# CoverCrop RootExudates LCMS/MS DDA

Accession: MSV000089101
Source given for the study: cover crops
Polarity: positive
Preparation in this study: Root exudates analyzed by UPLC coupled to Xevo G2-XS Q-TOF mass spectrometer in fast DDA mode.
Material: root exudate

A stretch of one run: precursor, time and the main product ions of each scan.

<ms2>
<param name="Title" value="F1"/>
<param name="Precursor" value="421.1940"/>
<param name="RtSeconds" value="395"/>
<moz>112.1103 112.1169 123.0806 149.0227 149.0296 149.0948 189.0535 207.0663 207.0747 233.1192 247.0992 249.1123 251.1245 253.1128 277.0707 278.0741 293.1465 333.1967 333.2090 333.2198 336.1188 340.2491 361.2038 363.1755 403.1766 403.2092 403.2320 403.2614</moz>
<abundance>161 166 146 999 338 110 383 539 171 144 458 166 179 128 709 123 162 283 231 118 114 126 227 246 116 295 106 117</abundance>
</ms2>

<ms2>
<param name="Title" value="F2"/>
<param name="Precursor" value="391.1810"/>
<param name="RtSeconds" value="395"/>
<moz>83.0897 110.1080 113.1179 123.0804 123.0855 136.0777 152.1118 153.0285 165.0942 191.0739 196.1320 257.1597 263.1282 274.1467 274.2275 291.1637 292.2274 293.1371 303.1947 309.2159 310.1882 310.2360 331.1863 331.2147 333.1573 333.1728 333.2011 373.2027</moz>
<abundance>137 80 106 238 99 80 136 90 97 117 347 91 164 105 134 123 246 170 99 109 81 999 132 81 110 366 156 286</abundance>
</ms2>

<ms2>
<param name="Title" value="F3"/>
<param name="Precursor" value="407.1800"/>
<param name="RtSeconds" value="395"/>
<moz>123.0825 135.1204 139.0773 186.1403 221.1162 233.1549 237.1115 279.1516 289.2260 293.1735 307.2375 308.2348 319.2186 319.2314 325.1909 325.2504 325.2640 345.2045 345.2424 349.1670 349.2023 389.1987 389.2217 389.2405 389.2757 389.2926 390.2290 390.2711</moz>
<abundance>118 89 71 71 88 101 77 140 204 79 999 128 93 239 89 196 103 105 159 162 89 102 89 140 349 161 89 104</abundance>
</ms2>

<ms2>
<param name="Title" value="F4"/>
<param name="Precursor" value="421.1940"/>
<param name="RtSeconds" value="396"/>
<moz>111.0479 112.1099 139.0824 149.0240 149.0325 189.0549 189.0676 193.0905 207.0666 208.0641 247.0889 247.0984 251.1364 265.1118 277.0707 277.1424 277.1603 321.2524 323.1377 333.2048 340.2439 359.2251 361.1920 363.1820 377.2451 403.2049 403.2288 404.2599</moz>
<abundance>105 202 111 999 327 801 230 129 765 118 117 339 189 177 658 314 113 199 142 307 137 156 120 106 140 127 106 105</abundance>
</ms2>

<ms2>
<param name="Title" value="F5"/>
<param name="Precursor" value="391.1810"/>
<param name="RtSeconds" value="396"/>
<moz>97.0653 105.0729 119.0849 121.0599 168.0614 178.1223 191.0779 196.1357 213.1217 224.0968 247.1333 263.1346 272.1597 275.1244 291.2172 292.2154 292.2321 303.1918 304.1972 310.2411 317.1667 331.1893 332.1986 333.1628 333.1766 351.1541 351.1792 373.1982</moz>
<abundance>109 156 260 170 122 211 139 268 139 131 156 183 130 143 162 140 176 252 106 999 134 116 164 267 212 183 122 281</abundance>
</ms2>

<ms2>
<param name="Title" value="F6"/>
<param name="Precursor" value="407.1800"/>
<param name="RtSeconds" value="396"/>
<moz>112.1097 151.1220 160.1189 221.1254 279.1551 289.2162 289.2280 307.2382 308.1932 308.2401 308.2493 319.2231 325.2472 325.2650 345.2445 347.1921 389.1899 389.2055 389.2291 389.2690 389.2899 390.2318 390.2483 390.2774</moz>
<abundance>46 55 46 59 52 41 157 999 44 111 42 187 278 57 77 82 50 67 145 47 145 41 42 55</abundance>
</ms2>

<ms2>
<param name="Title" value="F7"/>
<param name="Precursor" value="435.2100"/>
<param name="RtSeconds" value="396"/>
<moz>112.1179 121.0994 123.0801 136.0729 179.1054 225.0796 235.1264 261.1450 264.1240 276.1415 296.1198 321.2123 347.1822 347.2182 347.2336 348.2258 373.2358 375.2212 377.1943 377.2245 417.2076 417.2292 417.2862 417.3132 418.2279 418.2928 418.3311 419.2539</moz>
<abundance>573 324 360 281 331 296 290 418 287 300 290 374 293 545 377 346 558 594 412 320 665 999 279 462 324 287 309 377</abundance>
</ms2>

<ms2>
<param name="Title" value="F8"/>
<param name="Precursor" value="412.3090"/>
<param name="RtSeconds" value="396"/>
<moz>83.0845 107.0819 114.0882 114.0940 123.0799 126.1279 127.1314 149.0212 149.0268 193.1226 207.1459 210.1904 226.2157 226.2263 227.2168 227.2269 294.2410 294.2517 312.2530 330.2017 367.1728 367.2470 394.3274 394.3432 395.2431 395.3455 412.3066</moz>
<abundance>59 63 47 47 88 397 49 49 114 66 42 45 999 320 56 84 50 61 117 51 42 48 140 64 41 72 127</abundance>
</ms2>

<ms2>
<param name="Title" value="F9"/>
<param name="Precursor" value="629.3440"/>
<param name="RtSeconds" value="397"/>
<moz>109.0697 109.1012 133.0913 177.1705 210.1176 232.1271 233.1057 234.1045 318.2070 346.6648 376.1269 397.2101 409.7360 412.3012 433.6779 453.2817 512.3105 554.3231 581.3447 582.3870 583.2900 594.3280 611.3830 612.2964 612.3226 612.3624 621.3531 623.6661</moz>
<abundance>293 407 449 538 392 431 401 395 299 598 323 389 419 329 706 491 443 455 461 299 335 443 341 353 301 999 640 305</abundance>
</ms2>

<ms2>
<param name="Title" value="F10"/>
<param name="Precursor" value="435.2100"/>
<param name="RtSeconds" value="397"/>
<moz>95.0897 107.0870 109.1015 112.1121 112.1200 123.0789 163.1507 193.0926 235.1382 275.1697 299.2042 305.6758 319.1723 347.1819 347.2174 373.2288 373.2462 375.1906 375.2148 376.2217 377.1902 389.1871 417.2257 417.2713 417.2914 417.3211 418.2327 418.2590</moz>
<abundance>284 207 189 690 224 395 207 195 343 285 277 196 224 481 367 590 485 331 299 267 395 232 999 276 314 337 662 314</abundance>
</ms2>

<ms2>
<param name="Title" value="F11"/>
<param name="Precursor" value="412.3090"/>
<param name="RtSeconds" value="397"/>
<moz>112.1112 114.0917 123.0849 126.1282 126.1358 137.0965 149.0217 163.1444 184.0752 184.1217 207.0648 208.2047 210.1865 212.1100 220.1756 225.0982 226.2162 227.2219 256.1421 286.8263 301.1706 312.2538 330.1555 330.2061 394.3258 395.2117 395.2944 395.3410</moz>
<abundance>46 121 57 458 134 74 95 54 62 50 73 60 55 54 51 47 999 142 47 46 53 72 48 102 134 119 46 62</abundance>
</ms2>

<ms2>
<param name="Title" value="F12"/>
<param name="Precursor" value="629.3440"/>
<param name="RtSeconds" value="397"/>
<moz>99.0493 109.1018 112.1131 120.0885 133.0853 133.1021 144.0830 149.1016 187.1566 221.1260 314.1534 343.2196 397.7319 400.2362 471.2494 495.2964 546.2347 550.3614 560.3238 568.3732 593.7968 611.3053 611.3207 612.3055 612.3368 612.3722 612.3967</moz>
<abundance>401 459 576 449 414 356 408 999 466 382 615 382 395 363 401 531 608 382 524 358 531 437 426 524 404 420 853</abundance>
</ms2>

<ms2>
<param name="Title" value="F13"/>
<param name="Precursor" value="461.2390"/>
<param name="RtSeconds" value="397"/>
<moz>81.0700 109.0669 112.1116 123.0800 149.0198 149.0304 206.1255 207.0586 207.0684 229.0510 265.1073 266.1038 266.1172 287.1466 345.2036 348.1899 371.2383 389.2504 390.2570 401.1945 401.3111 403.0983 404.2641 426.2639 443.2857 443.3273 444.2953 444.3445</moz>
<abundance>83 76 281 77 107 92 70 105 459 101 839 81 101 89 119 75 79 999 213 90 77 156 82 83 80 109 148 88</abundance>
</ms2>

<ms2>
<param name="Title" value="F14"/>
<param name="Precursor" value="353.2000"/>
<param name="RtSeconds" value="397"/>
<moz>105.0365 107.0845 123.0850 126.1302 131.0756 133.1008 139.0777 157.1055 162.1001 166.1198 180.1212 195.1242 197.0786 198.1328 224.1247 226.2167 265.2110 271.1698 272.1829 275.1623 290.6993 293.0923 295.1549 296.1556 307.1971 326.1809 335.1764 335.1899</moz>
<abundance>144 122 175 150 107 265 219 107 119 138 188 136 451 152 113 245 219 129 188 136 107 117 999 130 120 111 331 197</abundance>
</ms2>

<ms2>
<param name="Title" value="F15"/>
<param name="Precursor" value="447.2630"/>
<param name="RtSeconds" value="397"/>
<moz>112.1091 123.0861 149.0358 164.1480 176.1089 186.1321 235.0970 268.2178 277.1532 318.1939 320.2106 345.2108 359.2220 359.2378 385.2490 387.1807 387.2124 389.1939 389.2182 389.2618 390.1957 412.2618 412.3054 429.2207 429.2495 430.2666 430.3024 430.3307</moz>
<abundance>536 708 542 614 710 572 505 548 710 596 494 572 830 734 505 511 548 572 999 566 543 535 620 776 511 507 524 584</abundance>
</ms2>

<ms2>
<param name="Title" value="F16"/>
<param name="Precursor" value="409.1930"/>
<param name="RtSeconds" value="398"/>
<moz>112.1132 123.0821 126.1278 133.1015 134.1144 165.0860 217.1129 222.1223 223.1091 224.2014 236.1314 237.1089 283.1203 321.2126 321.2400 328.2035 331.1932 337.1626 347.2196 347.2429 349.1950 349.2122 351.2255 355.1999 363.2076 391.1970 391.2550 392.2036</moz>
<abundance>863 551 383 583 364 406 341 345 411 313 331 597 359 425 999 751 373 457 397 576 727 336 462 331 425 455 818 527</abundance>
</ms2>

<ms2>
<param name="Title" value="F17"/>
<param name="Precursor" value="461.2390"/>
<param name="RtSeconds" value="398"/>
<moz>112.1106 123.0792 149.0218 177.0950 194.1270 207.0655 208.0681 219.1570 229.1059 265.1083 266.1075 266.1187 287.1421 333.1758 371.2424 373.2085 389.2485 390.2438 390.2583 396.2741 401.1947 403.0924 403.1121 417.2216 443.2405 443.2933 443.3247 444.2795</moz>
<abundance>127 80 110 92 61 361 62 93 113 786 109 67 70 60 114 76 999 71 139 65 82 67 91 71 112 103 130 64</abundance>
</ms2>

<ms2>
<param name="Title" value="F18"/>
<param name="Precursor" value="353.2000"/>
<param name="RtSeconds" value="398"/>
<moz>100.1196 105.0744 109.0669 109.0984 109.1048 119.0968 121.1027 123.0779 133.1063 137.0971 138.0896 151.0727 157.0970 197.0806 197.0923 201.1329 235.1506 264.1380 265.2179 269.1024 271.1515 280.1641 280.2194 291.2387 295.1573 295.1956 335.2275 336.2239</moz>
<abundance>279 303 214 273 237 189 243 223 224 321 183 206 248 625 255 243 277 277 211 223 288 200 243 361 999 328 302 207</abundance>
</ms2>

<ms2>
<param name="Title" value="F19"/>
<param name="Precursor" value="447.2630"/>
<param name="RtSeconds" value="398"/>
<moz>121.1017 123.0822 162.0817 298.2183 389.2294 429.2219 429.2694 430.3297</moz>
<abundance>545 999 532 483 588 599 737 532</abundance>
</ms2>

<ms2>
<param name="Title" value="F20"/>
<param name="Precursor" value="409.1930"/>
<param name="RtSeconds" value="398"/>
<moz>112.1128 123.0857 135.0770 153.0568 174.1092 212.1725 213.0903 223.0911 223.1027 224.2033 237.1037 237.1140 311.1738 328.1877 328.2049 336.1500 347.2590 349.2113 350.2069 351.1824 351.2161 351.2292 363.2207 373.2319 391.2277 391.2472 392.2470 392.2693</moz>
<abundance>999 440 394 593 404 434 454 474 445 676 423 751 439 637 404 364 399 889 509 778 395 483 404 399 990 709 466 587</abundance>
</ms2>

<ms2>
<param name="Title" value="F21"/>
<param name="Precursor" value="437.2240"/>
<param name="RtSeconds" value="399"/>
<moz>93.0702 112.1142 119.0876 119.0943 121.1050 123.0805 123.1187 135.0815 135.1268 137.0945 173.1363 181.0864 201.1585 213.1676 277.1512 319.2354 349.2503 377.2001 377.2252 379.2185 402.2784 419.2432 419.3336 420.2408 420.2766 420.2982 420.3242 420.3444</moz>
<abundance>179 702 183 171 161 288 229 156 309 182 236 170 182 262 191 188 163 230 205 154 162 947 999 166 227 170 301 222</abundance>
</ms2>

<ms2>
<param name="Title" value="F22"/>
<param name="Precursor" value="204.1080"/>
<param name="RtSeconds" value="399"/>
<moz>77.0391 79.0536 105.0350 106.0415 122.0619 157.1011 160.0104</moz>
<abundance>142 316 999 41 313 56 42</abundance>
</ms2>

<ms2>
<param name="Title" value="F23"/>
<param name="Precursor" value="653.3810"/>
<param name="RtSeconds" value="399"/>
<moz>112.1163 122.1026 133.0626 152.1204 164.1173 189.0914 240.1872 242.1522 272.1620 293.2326 299.1324 416.2086 423.2340 435.1727 435.2250 438.2722 443.7126 498.1720 498.2422 609.3178 609.3724 618.2722 635.3450 635.3914 636.3576 636.4305 636.4691 653.3866</moz>
<abundance>45 33 32 26 34 26 26 41 44 25 26 33 28 44 30 33 28 26 26 27 26 36 62 47 36 56 40 999</abundance>
</ms2>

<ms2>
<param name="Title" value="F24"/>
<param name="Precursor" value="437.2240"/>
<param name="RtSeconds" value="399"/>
<moz>109.0683 112.1090 112.1155 121.1032 123.0790 125.0992 133.1007 157.1022 168.1430 187.1477 193.0819 203.1770 293.1685 320.2346 330.2569 335.2278 337.2504 349.2470 355.2076 356.2071 375.2494 378.2227 379.2447 419.2448 419.3009 419.3259 419.3457 420.3311</moz>
<abundance>254 285 999 445 348 415 415 301 400 282 443 254 307 406 277 409 260 657 288 260 342 251 299 428 308 946 363 278</abundance>
</ms2>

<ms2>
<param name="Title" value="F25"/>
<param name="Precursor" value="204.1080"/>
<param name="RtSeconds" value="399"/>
<moz>77.0397 79.0548 80.0579 83.0838 105.0332 106.0370 122.0598 161.0468</moz>
<abundance>334 538 70 48 999 60 423 57</abundance>
</ms2>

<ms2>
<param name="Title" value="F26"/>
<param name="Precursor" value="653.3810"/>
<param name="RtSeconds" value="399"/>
<moz>123.0858 175.0818 210.1227 223.1404 233.0990 277.1219 304.1172 315.8871 322.2153 362.1328 369.1875 375.1802 381.1679 421.2475 440.8998 441.3110 445.2176 507.2986 510.2080 551.9934 558.9620 559.8249 578.6443 594.2976 594.3655 625.4656 635.2938 636.3608</moz>
<abundance>405 377 405 482 448 657 412 405 370 489 601 601 454 426 804 419 734 626 398 461 804 622 818 453 648 447 420 999</abundance>
</ms2>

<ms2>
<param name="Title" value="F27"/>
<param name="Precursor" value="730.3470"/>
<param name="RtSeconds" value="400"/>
<moz>110.0719 156.0767 355.2034 376.1616 377.1650 412.2236 521.2158 712.3462 713.3522 730.3558</moz>
<abundance>44 210 11 144 19 9 21 45 16 999</abundance>
</ms2>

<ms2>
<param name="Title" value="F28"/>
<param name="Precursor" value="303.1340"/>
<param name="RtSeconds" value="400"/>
<moz>91.0538 107.0858 117.0797 121.1052 133.1049 135.0833 145.0616 145.1011 146.0977 149.0235 149.1002 152.1459 159.0732 159.1186 161.0926 162.0939 165.0927 173.1353 176.0782 199.1163 199.1575 201.1320 204.1435 204.1525 212.1445 220.1346 221.0932 221.1654</moz>
<abundance>55 75 78 82 74 176 66 80 51 50 124 85 70 57 70 50 66 77 50 52 65 63 118 63 55 61 93 999</abundance>
</ms2>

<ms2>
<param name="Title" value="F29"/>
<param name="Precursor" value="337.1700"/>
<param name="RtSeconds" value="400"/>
<moz>105.0677 107.0890 109.1003 119.0830 120.0816 123.1147 151.1036 159.0856 164.1560 166.1410 175.1100 176.1174 195.1181 205.1421 211.1045 225.1403 255.1580 275.1960 279.1569 283.1942 297.1595 319.2231 319.2375 319.2556 320.1909 320.2356 320.2563 337.1651</moz>
<abundance>217 276 257 235 221 243 195 199 206 265 239 195 272 474 221 221 430 822 452 243 331 370 999 247 211 596 210 482</abundance>
</ms2>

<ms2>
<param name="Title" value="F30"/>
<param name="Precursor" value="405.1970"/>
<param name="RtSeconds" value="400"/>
<moz>100.1114 112.1119 135.0790 181.0926 182.1891 207.1024 219.0990 229.1513 250.1438 261.1470 277.1359 277.1616 283.1880 305.2284 317.2102 322.2411 327.2286 343.2223 347.1773 359.2289 362.2032 370.2161 387.2059 387.2213 387.2322 387.2936 388.2136 388.2865</moz>
<abundance>372 364 260 590 880 290 270 327 260 266 269 421 260 440 999 327 256 357 443 263 270 404 261 935 293 458 627 408</abundance>
</ms2>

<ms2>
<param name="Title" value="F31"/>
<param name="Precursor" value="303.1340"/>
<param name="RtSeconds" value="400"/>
<moz>91.0566 93.0718 95.0665 95.0890 106.0686 107.0851 119.0851 121.0661 123.0795 131.0853 133.1036 135.0811 139.0894 145.0669 147.1293 156.0945 159.1183 161.1395 175.1119 177.1330 204.1384 221.1640 222.1640 222.1858 247.1824 261.1308 286.1833 303.1341</moz>
<abundance>91 88 49 55 74 54 77 54 50 92 57 80 202 89 88 51 53 83 52 62 59 999 119 94 59 53 53 61</abundance>
</ms2>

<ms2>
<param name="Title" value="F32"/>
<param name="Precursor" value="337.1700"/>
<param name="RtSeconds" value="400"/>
<moz>95.0640 95.0891 105.0754 125.0989 135.1139 139.0846 149.0971 161.1368 163.1145 165.0997 165.1102 166.0873 186.1400 193.0497 209.1163 217.1719 250.2300 255.1559 256.1534 256.2307 275.1913 275.2017 277.1378 279.1572 291.2406 319.1553 319.1928 319.2391</moz>
<abundance>361 716 498 381 396 376 431 345 416 814 538 310 442 320 323 376 335 295 300 640 668 999 535 960 590 365 411 314</abundance>
</ms2>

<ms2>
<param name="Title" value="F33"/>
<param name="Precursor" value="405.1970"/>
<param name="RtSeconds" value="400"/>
<moz>95.0906 100.1140 109.0993 112.1085 112.1161 123.0854 131.0872 149.0940 181.0512 182.1931 202.0967 207.1337 207.1452 249.1165 277.1465 303.1987 317.2070 324.2527 345.1698 347.1829 359.2202 387.2129 387.2685 387.3019 388.2155 388.2638 388.2874 405.2000</moz>
<abundance>148 438 158 147 163 258 116 112 131 853 146 174 134 211 258 246 391 134 257 309 211 596 154 248 188 110 153 999</abundance>
</ms2>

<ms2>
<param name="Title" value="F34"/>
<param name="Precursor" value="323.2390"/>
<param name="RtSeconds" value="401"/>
<moz>305.2591 306.2626</moz>
<abundance>999 163</abundance>
</ms2>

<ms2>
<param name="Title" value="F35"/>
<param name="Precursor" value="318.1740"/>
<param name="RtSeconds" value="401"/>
<moz>135.0802 135.0876 136.0832 136.0923 142.1241 159.0807 159.0879 176.1035 177.0909 194.1146 194.1246 236.1313 261.1491 276.1960</moz>
<abundance>999 353 58 42 120 77 57 71 55 76 72 42 69 244</abundance>
</ms2>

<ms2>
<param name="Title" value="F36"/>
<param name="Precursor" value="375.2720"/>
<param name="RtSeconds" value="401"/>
<moz>193.1341 211.1448 275.2101 293.2228 294.2235</moz>
<abundance>368 441 40 999 99</abundance>
</ms2>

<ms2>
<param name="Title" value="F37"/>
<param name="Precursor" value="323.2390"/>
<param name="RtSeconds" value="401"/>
<moz>305.2588 306.2620</moz>
<abundance>999 171</abundance>
</ms2>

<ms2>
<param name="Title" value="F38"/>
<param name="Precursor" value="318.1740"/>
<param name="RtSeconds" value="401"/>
<moz>135.0809 136.0847 142.1248 159.0818 194.1199 261.1452 276.1970 277.1992</moz>
<abundance>999 87 55 105 55 163 149 54</abundance>
</ms2>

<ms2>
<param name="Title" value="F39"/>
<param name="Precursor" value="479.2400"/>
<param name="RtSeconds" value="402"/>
<moz>112.1139 123.0872 139.0784 185.1004 195.1081 207.0716 265.1053 293.2420 309.1672 335.1955 365.2284 384.2199 391.2231 391.2400 391.2562 397.2136 419.1839 419.2056 419.2353 419.2589 421.2118 421.2651 433.2467 461.2520 461.2948 462.2297 462.2878 462.3192</moz>
<abundance>999 479 264 240 285 284 384 252 258 282 245 258 247 328 255 277 273 227 261 279 327 321 282 525 479 363 708 243</abundance>
</ms2>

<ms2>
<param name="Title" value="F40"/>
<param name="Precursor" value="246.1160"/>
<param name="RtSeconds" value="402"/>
<moz>79.0552 81.0684 91.0522 91.0643 95.0541 105.0683 107.0886 108.0816 109.0733 119.0858 121.0691 131.0901 135.1185 137.0280 137.0974 143.0874 145.1017 157.0988 158.1111 160.1121 168.0799 173.1027 173.1323 176.1176 184.1235 189.1526 203.1662 231.1106</moz>
<abundance>428 368 285 465 548 629 653 481 285 999 736 821 533 308 999 293 811 294 586 689 382 539 315 856 398 503 443 813</abundance>
</ms2>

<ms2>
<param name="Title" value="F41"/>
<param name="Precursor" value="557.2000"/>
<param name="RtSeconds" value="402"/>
<moz>100.1143 123.0827 195.0614 195.0701 229.1510 236.1354 271.1671 272.1642 281.1004 293.2155 299.1125 367.1339 367.1544 385.1486 385.1659 415.2609 434.7425 447.2762 453.1727 457.7467 471.1956 476.2715 488.3523 511.2292 517.1960 539.3858 540.3126 540.4449</moz>
<abundance>123 164 142 166 122 146 183 138 999 274 788 602 134 392 222 243 123 149 562 209 277 122 149 174 164 142 260 159</abundance>
</ms2>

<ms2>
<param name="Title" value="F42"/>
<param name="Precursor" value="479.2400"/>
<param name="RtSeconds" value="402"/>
<moz>111.0464 112.1141 123.0802 170.1155 193.0809 207.0696 212.1374 229.0467 251.1342 256.1592 265.1007 265.1142 277.1396 283.1282 295.1626 317.1865 372.2182 377.2352 391.2573 419.2853 421.2487 443.2357 443.2942 461.2509 461.2863 461.3383 462.2731 462.3643</moz>
<abundance>309 536 319 385 265 309 369 283 426 585 620 515 339 272 290 362 264 274 265 365 343 347 283 426 514 999 362 521</abundance>
</ms2>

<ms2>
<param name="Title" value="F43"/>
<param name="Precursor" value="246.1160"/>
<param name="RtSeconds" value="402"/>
<moz>83.0873 91.0520 105.0661 109.0639 109.1065 121.0956 131.0829 133.0991 135.1151 137.0960 143.0908 145.1040 146.1057 147.0848 149.1145 158.1052 159.0914 160.1046 165.0965 169.0998 185.1412 187.1155 187.1537 203.1267 216.0952 229.1310 231.1006 231.1118</moz>
<abundance>286 999 465 316 305 357 490 372 658 505 292 583 310 561 316 633 301 441 304 299 372 385 447 273 286 366 834 306</abundance>
</ms2>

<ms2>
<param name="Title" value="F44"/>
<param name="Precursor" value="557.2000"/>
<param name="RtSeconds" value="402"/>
<moz>109.0610 112.1145 135.0833 172.1337 176.1334 195.0665 211.1388 244.1272 271.1643 281.0999 293.2081 299.1022 299.1159 353.2428 357.7262 367.1330 367.1483 385.1362 385.1588 406.2228 429.2455 453.1682 474.7575 539.2747 539.3180 540.2772 540.3917 540.4358</moz>
<abundance>304 693 349 335 394 439 322 322 586 434 299 545 765 299 344 794 470 399 423 671 331 476 340 412 308 399 557 999</abundance>
</ms2>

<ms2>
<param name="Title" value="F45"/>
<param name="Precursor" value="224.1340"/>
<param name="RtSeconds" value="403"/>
<moz>55.0583 72.0821 83.0872 99.0809 142.0869 142.0963 210.1035</moz>
<abundance>49 72 170 999 205 53 65</abundance>
</ms2>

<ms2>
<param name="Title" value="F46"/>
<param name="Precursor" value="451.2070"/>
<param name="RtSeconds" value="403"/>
<moz>112.1123 112.1178 193.0834 257.1603 351.2115 363.2126 389.2451 389.2670 391.2389 407.2502 433.2242 433.2668</moz>
<abundance>479 627 614 397 409 428 697 942 477 544 999 405</abundance>
</ms2>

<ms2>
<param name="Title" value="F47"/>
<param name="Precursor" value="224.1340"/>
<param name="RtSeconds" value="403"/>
<moz>72.0823 79.0571 83.0872 91.0593 99.0810 100.0877 113.0661 142.0880 143.0944 210.1105 210.1307</moz>
<abundance>178 67 163 45 999 74 50 230 47 61 56</abundance>
</ms2>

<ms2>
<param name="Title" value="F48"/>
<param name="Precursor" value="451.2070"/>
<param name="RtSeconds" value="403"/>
<moz>112.1097 137.1058 223.0985 251.1277 349.2558 370.2083 389.2169 389.2326 389.2752 391.2099 393.2307 393.2852 394.2166 394.2349 407.2465 433.2649 434.2630 434.3095</moz>
<abundance>475 500 315 315 490 345 498 373 706 387 608 357 417 588 384 999 346 372</abundance>
</ms2>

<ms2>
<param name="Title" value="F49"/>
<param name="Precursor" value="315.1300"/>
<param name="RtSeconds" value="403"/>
<moz>171.0835 187.0767 188.0802 189.0947 199.0775 199.0855 213.0938 233.1639 258.1478</moz>
<abundance>73 999 83 124 101 41 199 40 100</abundance>
</ms2>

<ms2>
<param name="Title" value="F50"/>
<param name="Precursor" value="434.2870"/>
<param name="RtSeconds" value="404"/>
<moz>112.1137 123.0846 135.1194 140.1139 150.1022 152.1438 153.1321 159.1146 177.0908 179.1048 180.1377 181.1396 206.1517 206.1627 223.0969 224.1648 304.2296 322.2424 323.2318 347.2227 352.2492 353.2511 373.2344 375.2083 377.1931 417.2175 417.2557 417.3153</moz>
<abundance>57 55 47 50 42 93 48 46 57 41 595 48 101 41 43 92 62 93 47 124 999 189 89 41 58 89 52 53</abundance>
</ms2>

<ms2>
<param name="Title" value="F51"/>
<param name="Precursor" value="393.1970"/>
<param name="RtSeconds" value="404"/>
<moz>109.1031 112.1104 112.1183 123.0818 163.1264 192.1467 223.0974 237.1109 249.1424 263.1334 265.1451 274.1147 293.1350 297.1972 305.1931 305.2060 310.2393 311.2443 331.2206 334.1938 335.1484 335.1846 335.2241 336.1892 358.2213 375.2103 375.3031 376.1501</moz>
<abundance>595 400 660 445 356 412 312 383 340 404 484 356 464 368 376 975 328 667 352 616 386 999 671 372 352 929 419 408</abundance>
</ms2>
